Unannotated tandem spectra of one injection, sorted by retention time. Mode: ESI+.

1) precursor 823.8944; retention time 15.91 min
184.0737 ... 13
326.3781 ... 100
327.3812 ... 21

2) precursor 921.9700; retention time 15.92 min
184.0735 ... 12
326.3781 ... 100
327.3815 ... 39
328.3849 ... 10
383.3088 ... 3

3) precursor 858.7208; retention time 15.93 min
60.0452 ... 6
184.0735 ... 39
195.0029 ... 3
266.2844 ... 9
284.2949 ... 34
285.2988 ... 8
302.3045 ... 21
312.3260 ... 16
326.3782 ... 100
327.3813 ... 25
330.3350 ... 10
339.2903 ... 7
383.3096 ... 10
397.3274 ... 3
742.7433 ... 30
743.7473 ... 19
760.7536 ... 8
761.7566 ... 7

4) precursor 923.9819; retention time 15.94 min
184.0736 ... 14
326.3780 ... 100
327.3818 ... 19
383.3088 ... 8
826.7639 ... 4
844.7746 ... 3

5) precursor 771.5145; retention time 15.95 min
72.0817 ... 5
95.0862 ... 3
176.9929 ... 3
184.0736 ... 19
195.0031 ... 100
196.0065 ... 5
326.3780 ... 51
327.3814 ... 12
577.5167 ... 7
578.5216 ... 4

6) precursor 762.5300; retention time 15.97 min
184.0735 ... 100
185.0770 ... 16
326.3780 ... 17
327.3814 ... 4
573.4883 ... 19
574.4915 ... 8
591.5345 ... 4

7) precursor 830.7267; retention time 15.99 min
184.0736 ... 17
326.3781 ... 100
327.3815 ... 22
383.3105 ... 5
397.3244 ... 11
398.3238 ... 3
642.5424 ... 3

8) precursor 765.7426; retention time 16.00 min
184.0735 ... 4
326.3781 ... 100
327.3815 ... 19
575.5039 ... 10
576.5071 ... 8
577.5181 ... 16

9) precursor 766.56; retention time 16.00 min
184.0735 ... 6
326.3781 ... 100
327.3813 ... 30
576.5070 ... 7
577.5180 ... 18
578.5220 ... 7

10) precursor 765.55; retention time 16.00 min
184.0734 ... 4
326.3780 ... 100
327.3811 ... 16
575.5032 ... 14
576.5067 ... 9
577.5177 ... 15

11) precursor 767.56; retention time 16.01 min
81.0706 ... 3
83.0862 ... 3
95.0861 ... 5
109.1016 ... 4
184.0735 ... 20
265.2523 ... 3
326.3781 ... 98
327.3813 ... 100
328.3850 ... 13
383.3084 ... 4
577.5179 ... 46
578.5222 ... 28
579.5251 ... 6

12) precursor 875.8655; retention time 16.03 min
69.0455 ... 4
184.0735 ... 10
326.3780 ... 100
327.3813 ... 18
383.3088 ... 9
384.3091 ... 3
397.3236 ... 3

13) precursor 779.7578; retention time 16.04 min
172.2060 ... 11
184.0734 ... 11
326.3780 ... 48
327.3815 ... 10
340.3937 ... 100
341.3969 ... 22
342.3719 ... 3
383.3086 ... 4
591.5355 ... 9

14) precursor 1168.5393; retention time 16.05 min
83.0499 ... 9
87.0447 ... 4
155.0704 ... 100
156.0734 ... 5
169.0862 ... 12
173.0808 ... 8
195.0030 ... 3
241.1071 ... 12
255.1233 ... 4
259.1166 ... 7
326.3785 ... 5
345.1546 ... 4
383.3102 ... 4
577.5213 ... 5

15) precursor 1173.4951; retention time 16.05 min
195.0039 ... 8
281.1013 ... 7
326.3779 ... 20
367.1379 ... 8
383.3080 ... 17
397.3260 ... 8
453.1753 ... 10
467.1917 ... 9
539.2116 ... 10
553.2244 ... 11
625.2502 ... 7
639.2656 ... 9
711.2867 ... 8
725.2966 ... 12
729.2974 ... 7
811.3362 ... 10
897.3701 ... 14
915.3774 ... 7
983.4112 ... 9
1069.4437 ... 10
1087.4653 ... 7
1173.4940 ... 100

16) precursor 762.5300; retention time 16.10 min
89.0604 ... 6
95.0861 ... 4
133.0862 ... 4
184.0736 ... 100
185.0771 ... 15
186.0785 ... 3
326.3783 ... 8
573.4883 ... 23
574.4912 ... 9
591.5405 ... 4

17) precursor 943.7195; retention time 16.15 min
69.0455 ... 25
184.0734 ... 6
326.3782 ... 10
333.2818 ... 3
340.3933 ... 4
383.3086 ... 100
384.3113 ... 23
397.3236 ... 4
421.3609 ... 3
439.3702 ... 6

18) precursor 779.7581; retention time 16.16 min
69.0455 ... 4
89.0603 ... 3
172.2062 ... 9
184.0736 ... 14
312.3631 ... 3
326.3782 ... 36
327.3812 ... 8
340.3940 ... 100
341.3973 ... 22
383.3092 ... 11
384.3110 ... 3
591.5355 ... 13

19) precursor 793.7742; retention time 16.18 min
89.0604 ... 3
172.2061 ... 8
184.0736 ... 7
326.3782 ... 4
340.3938 ... 100
341.3972 ... 20
603.5357 ... 10
604.5385 ... 9

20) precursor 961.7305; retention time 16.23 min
69.0456 ... 27
184.0738 ... 6
187.0898 ... 3
326.3772 ... 4
339.2897 ... 4
340.3951 ... 3
383.3089 ... 100
384.3115 ... 26
439.3734 ... 6

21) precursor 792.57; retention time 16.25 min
69.0343 ... 4
89.0604 ... 4
155.0704 ... 4
172.2062 ... 7
184.0736 ... 8
265.2525 ... 3
340.3939 ... 100
383.3081 ... 3
603.5352 ... 23
604.5389 ... 12

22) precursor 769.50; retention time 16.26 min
69.0457 ... 4
72.0816 ... 4
81.0707 ... 3
95.0863 ... 3
184.0737 ... 13
195.0032 ... 100
326.3799 ... 3
340.3937 ... 9
383.3084 ... 7
384.3127 ... 5
397.3235 ... 4
575.5032 ... 10
576.5102 ... 3
578.5255 ... 3
579.5250 ... 12
580.5278 ... 4
597.4871 ... 5

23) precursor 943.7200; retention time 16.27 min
69.0455 ... 27
184.0733 ... 6
326.3767 ... 4
340.3935 ... 5
383.3087 ... 100
384.3115 ... 25
421.3602 ... 3
439.3703 ... 4

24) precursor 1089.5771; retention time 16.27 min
92.0407 ... 1
105.0340 ... 1
123.0430 ... 1
172.2055 ... 1
179.0703 ... 7
180.0746 ... 1
184.0736 ... 4
195.0026 ... 1
319.1800 ... 1
326.3777 ... 7
327.3832 ... 3
340.3932 ... 6
341.3984 ... 3
383.3089 ... 11
384.3116 ... 5
385.3114 ... 1
397.3279 ... 2
455.0472 ... 1
575.5031 ... 1
577.5214 ... 1
788.2593 ... 1
1089.5760 ... 100

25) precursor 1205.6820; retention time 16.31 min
184.0739 ... 7
195.0034 ... 13
202.2361 ... 1
278.1144 ... 1
383.3099 ... 9
384.3124 ... 3
397.3248 ... 3
544.6412 ... 1
575.5009 ... 2
576.5129 ... 2
577.5197 ... 5
578.5270 ... 1
896.4164 ... 1
957.0557 ... 1
1119.6407 ... 1
1120.6418 ... 3
1205.6821 ... 100

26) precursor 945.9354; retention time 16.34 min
69.0455 ... 4
172.2059 ... 4
340.3937 ... 100
341.3969 ... 17
383.3087 ... 12
384.3111 ... 7

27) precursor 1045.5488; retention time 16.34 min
184.0740 ... 2
326.3794 ... 2
339.2911 ... 1
340.3938 ... 24
341.3966 ... 3
383.3083 ... 9
384.3105 ... 3
397.3232 ... 2
575.5045 ... 2
1045.5482 ... 100

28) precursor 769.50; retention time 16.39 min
72.0815 ... 4
81.0706 ... 3
83.0864 ... 3
109.1016 ... 3
184.0736 ... 12
195.0032 ... 100
340.3936 ... 18
341.3972 ... 6
383.3089 ... 7
384.3102 ... 4
397.3235 ... 4
575.5032 ... 9
576.5100 ... 5
579.5256 ... 11
597.4858 ... 5

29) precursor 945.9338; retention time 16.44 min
69.0456 ... 6
172.2061 ... 4
340.3939 ... 100
341.3972 ... 17
383.3089 ... 16
384.3114 ... 8

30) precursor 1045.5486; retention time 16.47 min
92.0486 ... 1
172.2060 ... 1
184.0737 ... 1
326.3801 ... 1
340.3938 ... 12
341.3988 ... 1
383.3091 ... 7
384.3102 ... 2
385.3110 ... 1
395.2637 ... 1
397.3255 ... 1
575.5059 ... 1
577.5226 ... 1
1045.5491 ... 100

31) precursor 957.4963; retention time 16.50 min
69.0456 ... 6
184.0737 ... 3
195.0044 ... 1
333.2833 ... 1
340.3938 ... 2
383.3089 ... 18
384.3120 ... 4
423.3781 ... 1
430.3917 ... 1
437.3987 ... 1
479.4442 ... 1
957.4965 ... 100

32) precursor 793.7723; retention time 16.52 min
69.0344 ... 4
69.0456 ... 3
155.0702 ... 4
184.0736 ... 12
265.2526 ... 3
339.2886 ... 3
340.3938 ... 100
341.3971 ... 20
383.3086 ... 6
603.5353 ... 21
604.5383 ... 16
605.5457 ... 5

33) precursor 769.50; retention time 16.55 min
69.0456 ... 3
72.0817 ... 5
95.0862 ... 5
184.0735 ... 12
195.0032 ... 100
340.3938 ... 6
383.3093 ... 6
384.3117 ... 3
575.5033 ... 10
576.5056 ... 3
579.5262 ... 11
597.4851 ... 4

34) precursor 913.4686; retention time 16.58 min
69.0455 ... 6
71.0865 ... 1
184.0739 ... 5
259.1710 ... 1
326.3777 ... 1
339.2899 ... 1
340.3935 ... 1
383.3090 ... 16
384.3124 ... 6
385.3110 ... 2
913.4705 ... 100

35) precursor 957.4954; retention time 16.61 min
69.0456 ... 6
92.0479 ... 1
184.0737 ... 2
195.0037 ... 1
339.2916 ... 1
383.3090 ... 18
384.3109 ... 4
385.3114 ... 1
423.3785 ... 1
479.4412 ... 1
957.4965 ... 100

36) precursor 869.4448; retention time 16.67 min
69.0455 ... 9
81.0704 ... 1
89.0605 ... 1
179.0696 ... 1
184.0737 ... 7
259.1695 ... 3
312.3604 ... 1
313.2742 ... 1
340.3941 ... 2
360.3637 ... 1
383.3089 ... 22
384.3116 ... 7
385.3115 ... 1
423.3753 ... 1
437.3938 ... 2
869.4438 ... 100

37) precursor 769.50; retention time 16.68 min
69.0455 ... 3
72.0815 ... 4
95.0860 ... 3
184.0733 ... 10
195.0031 ... 100
383.3087 ... 5
384.3092 ... 3
575.5026 ... 10
576.5050 ... 5
578.5202 ... 3
579.5247 ... 11
597.4857 ... 4

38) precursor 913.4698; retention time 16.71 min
69.0455 ... 4
184.0735 ... 3
383.3087 ... 11
384.3117 ... 4
385.3123 ... 1
479.4379 ... 1
913.4706 ... 100

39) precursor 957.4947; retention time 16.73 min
69.0456 ... 12
184.0732 ... 5
383.3088 ... 36
384.3113 ... 10
385.3113 ... 2
423.3766 ... 2
437.3946 ... 2
479.4389 ... 2
897.5021 ... 1
898.4959 ... 2
957.4954 ... 100

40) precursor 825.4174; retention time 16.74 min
69.0455 ... 5
89.0604 ... 1
92.0414 ... 1
109.1016 ... 1
184.0736 ... 8
259.1695 ... 23
260.1720 ... 4
312.3626 ... 1
313.2752 ... 1
339.2889 ... 4
383.3086 ... 9
384.3112 ... 2
395.2445 ... 2
437.3961 ... 1
495.2592 ... 2
825.4177 ... 100

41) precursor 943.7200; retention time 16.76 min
69.0456 ... 24
184.0735 ... 4
383.3088 ... 100
384.3113 ... 23
437.4001 ... 3
439.3702 ... 5

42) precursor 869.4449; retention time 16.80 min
69.0456 ... 5
95.0861 ... 1
105.0341 ... 1
122.0815 ... 1
179.0704 ... 1
184.0736 ... 5
381.3301 ... 1
383.3087 ... 14
384.3112 ... 4
385.3114 ... 1
423.3772 ... 2
437.3933 ... 2
479.4382 ... 1
869.4441 ... 100

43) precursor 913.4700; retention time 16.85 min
69.0456 ... 38
184.0733 ... 21
326.3799 ... 3
339.2888 ... 7
383.3087 ... 100
384.3116 ... 42
385.3087 ... 11
423.3775 ... 7
437.3912 ... 6
439.3745 ... 3
479.4391 ... 5
913.4679 ... 97

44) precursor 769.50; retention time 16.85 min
69.0455 ... 3
72.0816 ... 4
73.0656 ... 14
81.0706 ... 3
87.0447 ... 15
95.0862 ... 4
184.0736 ... 9
195.0031 ... 100
354.4089 ... 3
383.3087 ... 6
384.3123 ... 4
575.5027 ... 10
576.5079 ... 4
579.5252 ... 13
597.4861 ... 4

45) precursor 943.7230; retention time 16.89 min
69.0456 ... 23
184.0735 ... 3
383.3088 ... 100
384.3113 ... 23
439.3709 ... 4

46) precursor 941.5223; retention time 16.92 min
69.0455 ... 22
89.0601 ... 3
184.0735 ... 20
381.3290 ... 9
383.3088 ... 65
384.3109 ... 19
385.3105 ... 4
400.3791 ... 4
423.3769 ... 4
437.3978 ... 23
438.3961 ... 6
941.5220 ... 100

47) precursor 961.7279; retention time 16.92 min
69.0456 ... 26
184.0738 ... 3
383.3089 ... 100
384.3111 ... 24
439.3691 ... 4

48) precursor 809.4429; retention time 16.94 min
69.0455 ... 22
92.0408 ... 42
184.0741 ... 100
217.9977 ... 12
234.7799 ... 11
259.1714 ... 15
339.8145 ... 13
383.3088 ... 46
632.4792 ... 14
702.7976 ... 11
736.4949 ... 12
742.8420 ... 12

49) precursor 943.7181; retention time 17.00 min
69.0456 ... 25
383.3091 ... 100
384.3115 ... 21
437.3989 ... 3
439.3684 ... 4

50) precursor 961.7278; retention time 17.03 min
69.0455 ... 25
184.0728 ... 3
333.2832 ... 3
383.3088 ... 100
384.3114 ... 24
437.3987 ... 4
439.3709 ... 4

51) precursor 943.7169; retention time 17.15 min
69.0456 ... 32
89.0605 ... 3
184.0738 ... 7
381.3288 ... 7
382.3333 ... 4
383.3089 ... 100
384.3114 ... 23
421.3595 ... 6
423.3763 ... 9
424.3795 ... 3
437.3973 ... 17
438.4009 ... 11
439.3703 ... 16
440.3741 ... 5
479.4394 ... 7

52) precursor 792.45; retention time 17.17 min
57.0707 ... 3
95.0861 ... 4
184.0736 ... 7
259.1695 ... 100
260.1728 ... 15
265.2532 ... 5
339.2889 ... 3
423.3769 ... 3
603.5355 ... 36
604.5380 ... 13

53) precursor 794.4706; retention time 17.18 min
69.0456 ... 4
184.0735 ... 9
259.1694 ... 100
260.1727 ... 32
423.3770 ... 5
604.5379 ... 16
605.5461 ... 7

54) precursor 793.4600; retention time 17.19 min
184.0733 ... 7
259.1693 ... 100
260.1727 ... 16
603.5349 ... 19
604.5385 ... 13
605.5438 ... 4

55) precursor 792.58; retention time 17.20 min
57.0708 ... 3
95.0863 ... 3
184.0736 ... 6
259.1694 ... 100
260.1730 ... 17
265.2530 ... 4
423.3774 ... 4
603.5355 ... 27
604.5385 ... 13

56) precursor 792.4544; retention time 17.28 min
69.0455 ... 4
81.0706 ... 5
83.0863 ... 4
87.0446 ... 4
89.0604 ... 5
95.0863 ... 6
97.1019 ... 4
109.1019 ... 5
179.0707 ... 4
184.0737 ... 12
259.1694 ... 100
260.1726 ... 16
265.2527 ... 8
283.0967 ... 4
312.3625 ... 4
339.2892 ... 6
354.4099 ... 5
423.3782 ... 5
479.4405 ... 4
602.5240 ... 4
603.5353 ... 63
604.5386 ... 24

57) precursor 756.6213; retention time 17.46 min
55.0552 ... 8
73.0656 ... 100
74.0689 ... 3
89.0605 ... 4
145.1225 ... 14
184.0736 ... 5
195.0034 ... 5
259.1693 ... 3
312.3619 ... 4
382.4427 ... 4
423.3767 ... 7
479.4396 ... 13
527.3345 ... 3

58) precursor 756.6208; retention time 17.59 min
55.0552 ... 8
73.0656 ... 100
89.0604 ... 3
145.1224 ... 12
184.0739 ... 4
195.0029 ... 5
423.3774 ... 8
479.4390 ... 13

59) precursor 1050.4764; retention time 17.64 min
87.0446 ... 3
155.0704 ... 100
156.0740 ... 7
173.0813 ... 3
241.1070 ... 17
259.1175 ... 4
327.1447 ... 4
345.1553 ... 3
395.2645 ... 11
396.2658 ... 4
423.3766 ... 10
424.3772 ... 4
479.4384 ... 9
480.4425 ... 3
501.3550 ... 3
577.5196 ... 13
578.5237 ... 5

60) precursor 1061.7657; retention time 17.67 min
81.0704 ... 3
92.0413 ... 4
174.9726 ... 15
215.0403 ... 22
255.1081 ... 7
259.1696 ... 6
305.1349 ... 6
395.2646 ... 100
396.2677 ... 23
411.2595 ... 22
412.2623 ... 7
423.3752 ... 12
437.3932 ... 8
451.3267 ... 29
452.3315 ... 8
479.4374 ... 5
480.4432 ... 6
501.3541 ... 51
502.3573 ... 13
557.4163 ... 12
575.5034 ... 10
794.5003 ... 5

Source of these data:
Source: Nostoc punctiforme
Acquired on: Q Exactive
Preparation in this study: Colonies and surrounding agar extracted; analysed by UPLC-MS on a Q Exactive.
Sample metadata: genotype: pks2 knockout; strain: ATCC 29133 (PCC 73102)
Data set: Nostoc punctiforme ATCC 29133
MassIVE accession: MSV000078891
